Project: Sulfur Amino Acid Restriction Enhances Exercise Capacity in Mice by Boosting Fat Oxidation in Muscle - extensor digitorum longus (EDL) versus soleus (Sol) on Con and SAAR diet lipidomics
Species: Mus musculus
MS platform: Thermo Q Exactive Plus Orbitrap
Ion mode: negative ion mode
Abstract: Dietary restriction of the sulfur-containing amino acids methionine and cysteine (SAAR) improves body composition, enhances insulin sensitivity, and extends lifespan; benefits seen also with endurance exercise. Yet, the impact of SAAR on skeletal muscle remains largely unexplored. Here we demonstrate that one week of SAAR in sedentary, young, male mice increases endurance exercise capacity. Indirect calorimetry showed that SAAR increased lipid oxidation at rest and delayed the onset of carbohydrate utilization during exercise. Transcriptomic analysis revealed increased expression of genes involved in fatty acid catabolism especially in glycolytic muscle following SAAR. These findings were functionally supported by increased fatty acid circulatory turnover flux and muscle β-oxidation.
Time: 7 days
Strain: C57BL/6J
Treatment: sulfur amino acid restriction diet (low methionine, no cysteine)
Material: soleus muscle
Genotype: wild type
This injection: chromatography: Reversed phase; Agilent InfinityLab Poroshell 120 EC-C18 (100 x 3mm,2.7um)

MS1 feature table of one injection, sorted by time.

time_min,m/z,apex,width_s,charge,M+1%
12.06,635.562,2.4e5,14,-,-
12.06,245.102,2.0e5,14,-,-
12.06,468.149,1.8e5,14,-,-
12.09,512.244,1.0e6,10,1,30
12.09,753.524,1.0e6,11,1,32
12.09,602.481,9.2e5,4,-,-
12.09,581.514,8.4e5,8,-,-
12.09,383.316,7.5e5,8,-,-
12.09,353.200,7.3e5,10,-,-
12.09,563.504,7.1e5,12,-,-
12.09,741.663,7.0e5,14,-,-
12.09,685.396,6.5e5,14,1,47
12.09,457.143,6.5e5,7,-,-
12.09,283.718,6.4e5,8,-,-
12.09,341.109,5.9e5,15,-,-
12.09,857.518,5.8e5,10,-,-
12.09,282.506,5.4e5,8,-,-
12.09,595.530,5.3e5,8,-,-
12.09,282.961,5.3e5,8,-,-
12.09,956.542,5.0e5,7,-,-
12.09,367.241,5.0e5,7,-,-
12.09,242.176,4.5e5,11,-,-
12.09,535.473,2.6e5,12,-,-
12.09,605.491,2.1e5,11,-,-
12.11,459.143,1.0e6,14,-,-
12.11,219.891,9.9e5,15,-,-
12.11,509.494,7.8e5,7,-,-
12.11,717.297,7.4e5,6,-,-
12.11,455.145,7.1e5,14,-,-
12.11,477.431,6.9e5,10,-,-
12.11,844.512,6.6e5,4,-,-
12.11,468.186,6.5e5,14,-,-
12.11,442.110,6.4e5,15,-,-
12.11,621.547,5.0e5,11,-,-
12.11,409.369,4.6e5,12,-,-
12.11,579.535,3.4e5,6,-,-
12.11,605.550,2.2e5,17,-,-
12.13,379.252,5.5e5,17,-,-
12.13,384.191,3.8e5,12,-,-
12.13,223.886,3.8e5,14,-,-
12.13,965.913,3.5e5,12,-,-
12.13,833.517,3.5e5,15,-,-
12.13,673.528,3.5e5,14,-,-
12.13,997.764,3.4e5,11,-,-
12.15,423.384,6.5e5,12,-,-
12.15,341.223,5.6e5,7,-,-
12.15,505.463,4.4e5,22,-,-
12.15,692.401,4.0e5,14,-,-
12.15,219.855,3.2e5,15,-,-
12.15,488.150,2.8e5,6,-,-
12.15,646.221,1.7e5,7,-,-
12.18,919.880,5.6e5,7,1,63
12.18,655.421,4.9e5,14,1,50
12.18,958.559,4.3e5,7,-,-
12.18,221.852,3.1e5,15,-,-
12.18,449.254,2.7e5,11,-,-
12.18,490.147,2.6e5,6,-,-
12.18,651.557,2.5e5,14,-,-
12.18,575.505,2.2e5,24,-,-
12.18,539.504,1.9e5,7,-,-
12.18,779.677,1.7e5,7,-,-
12.20,671.586,1.2e6,10,1,41
12.20,273.135,9.5e5,18,1,9
12.20,734.310,7.2e5,11,1,30
12.20,451.343,6.6e5,10,1,38
12.20,745.610,2.8e5,8,-,-
12.20,423.225,2.6e5,10,-,-
12.20,463.344,1.9e5,11,-,-
12.20,421.299,1.9e5,6,-,-
12.20,314.221,1.7e5,27,-,-
12.20,583.419,1.3e5,6,-,-
12.22,494.400,1.1e6,8,1,45
12.22,698.606,9.7e5,11,1,60
12.22,924.596,5.7e5,7,-,-
12.22,370.305,4.5e5,8,-,-
12.22,816.519,3.8e5,10,1,57
12.22,615.442,3.2e5,10,1,51
12.22,806.497,2.8e5,8,1,45
12.22,859.535,2.7e5,11,-,-
12.22,733.551,2.7e5,8,-,-
12.22,621.371,2.3e5,8,-,-
12.22,582.417,2.1e5,8,-,-
12.22,557.397,2.0e5,8,-,-
12.22,824.536,2.0e5,10,-,-
12.22,499.364,1.9e5,7,-,-
12.22,645.413,1.9e5,6,-,-
12.22,778.672,1.9e5,6,-,-
12.22,383.296,1.9e5,7,-,-
12.22,907.534,1.6e5,6,-,-
12.22,813.597,1.5e5,7,-,-
12.22,653.361,1.4e5,6,-,-
12.22,688.268,1.3e5,8,-,-
12.22,723.615,1.3e5,21,-,-
12.22,710.265,1.3e5,8,-,-
12.25,883.534,7.3e5,8,1,50
12.25,806.533,5.4e5,14,-,-
12.25,666.472,3.7e5,7,1,32
12.25,750.305,3.0e5,11,1,50
12.25,595.567,2.8e5,6,1,62
12.25,219.845,2.3e5,36,-,-
12.25,484.343,2.0e5,7,-,-
12.25,436.206,1.6e5,60,-,-
12.25,926.606,1.4e5,7,-,-
12.25,593.551,1.4e5,13,-,-
12.27,736.515,8.1e5,11,1,51
12.27,295.264,5.3e5,8,1,24
12.27,255.822,4.4e5,39,-,-
12.27,257.819,4.3e5,39,-,-
12.27,939.850,2.8e5,11,1,83
12.27,393.299,2.6e5,10,-,-
12.27,793.503,2.6e5,8,1,52
12.27,987.620,2.6e5,7,1,61
12.27,201.802,2.3e5,46,-,-
12.27,798.530,2.3e5,7,1,58
12.27,259.816,1.5e5,39,-,-
12.27,421.330,1.3e5,17,-,-
12.29,597.564,5.6e5,10,1,44
12.29,796.596,1.3e5,17,-,-
12.32,951.525,5.7e5,10,1,53
12.32,413.217,3.7e5,13,1,24
12.32,816.564,2.5e5,17,1,34
12.32,954.496,1.9e5,7,1,49
12.32,359.296,1.7e5,21,-,-
12.32,927.480,1.5e5,6,-,-
12.32,827.505,1.3e5,7,-,-
12.34,804.519,1.0e6,17,1,48
12.34,732.295,9.3e5,10,1,33
12.34,790.503,8.2e5,13,1,52
12.34,372.317,6.3e5,11,-,-
12.34,427.246,4.1e5,8,1,36
12.34,349.269,3.9e5,8,1,23
12.34,263.950,3.0e5,21,-,-
12.34,454.265,2.9e5,8,-,-
12.34,600.485,2.9e5,8,1,39
12.34,369.210,2.9e5,10,-,-
12.34,375.290,2.3e5,10,-,-
12.34,809.518,2.2e5,13,-,-
12.34,496.312,1.9e5,11,-,-
12.34,904.572,1.6e5,13,-,-
12.34,469.294,1.6e5,10,-,-
12.34,627.573,1.5e5,7,-,-
12.34,515.214,1.4e5,8,-,-
12.34,735.269,1.4e5,7,-,-
12.34,265.947,1.3e5,15,-,-
12.34,374.293,1.3e5,7,-,-
12.34,391.284,1.3e5,11,-,-
12.36,525.249,2.2e5,62,1,35
12.36,613.499,1.4e5,10,-,-
12.36,618.191,1.4e5,7,-,-
12.39,570.474,7.9e5,8,1,35
12.39,543.455,7.4e5,8,1,41
12.39,639.262,1.9e5,11,1,58
12.39,666.281,1.6e5,7,-,-
12.39,221.843,1.3e5,38,-,-
12.41,773.534,5.3e5,11,1,52
12.41,640.517,2.9e5,14,1,41
12.41,842.535,2.1e5,10,1,51
12.41,446.328,1.4e5,13,-,-
12.41,589.482,1.3e5,10,-,-
12.43,484.306,7.0e5,10,1,29
12.43,577.521,6.6e5,17,1,40
12.43,383.317,4.8e5,28,1,34
12.43,810.528,2.9e5,13,1,46
12.43,604.174,1.4e5,7,-,-
12.43,778.595,1.4e5,27,-,-
12.46,446.364,1.1e6,10,1,33
12.46,820.514,7.4e5,10,1,50
12.46,883.534,5.3e5,11,1,67
12.46,896.567,4.5e5,10,1,52
12.46,924.598,4.2e5,10,1,64
12.46,832.513,4.1e5,14,-,-
12.46,422.320,4.0e5,10,1,25
12.46,787.533,2.6e5,21,-,-
12.46,464.294,2.1e5,8,-,-
12.46,523.510,2.1e5,13,1,44
12.46,337.236,1.5e5,50,-,-
12.46,670.615,1.5e5,10,-,-
12.46,882.530,1.5e5,15,-,-
12.48,771.519,6.3e5,14,1,47
12.50,816.519,6.2e5,11,1,56
12.50,417.301,4.3e5,10,1,35
12.50,605.377,3.5e5,8,1,43
12.50,930.586,2.8e5,11,1,70
12.50,807.538,2.6e5,18,1,29
12.50,997.582,2.1e5,10,1,50
12.50,521.374,1.3e5,8,-,-
12.53,655.422,3.4e5,10,1,42
12.53,709.433,1.8e5,11,1,65
12.53,880.572,1.4e5,14,1,66
12.55,835.535,7.4e5,14,-,-
12.55,830.534,5.7e5,11,1,50
12.55,940.548,1.7e5,14,1,62
12.58,365.343,6.7e5,11,1,26
12.58,721.647,3.3e5,15,1,51
12.58,724.622,2.6e5,15,1,45
12.58,575.236,2.5e5,8,1,46
12.58,844.535,1.6e5,13,1,50
12.58,430.332,1.6e5,8,-,-
12.58,549.379,1.3e5,11,-,-
12.60,721.503,8.3e5,10,1,41
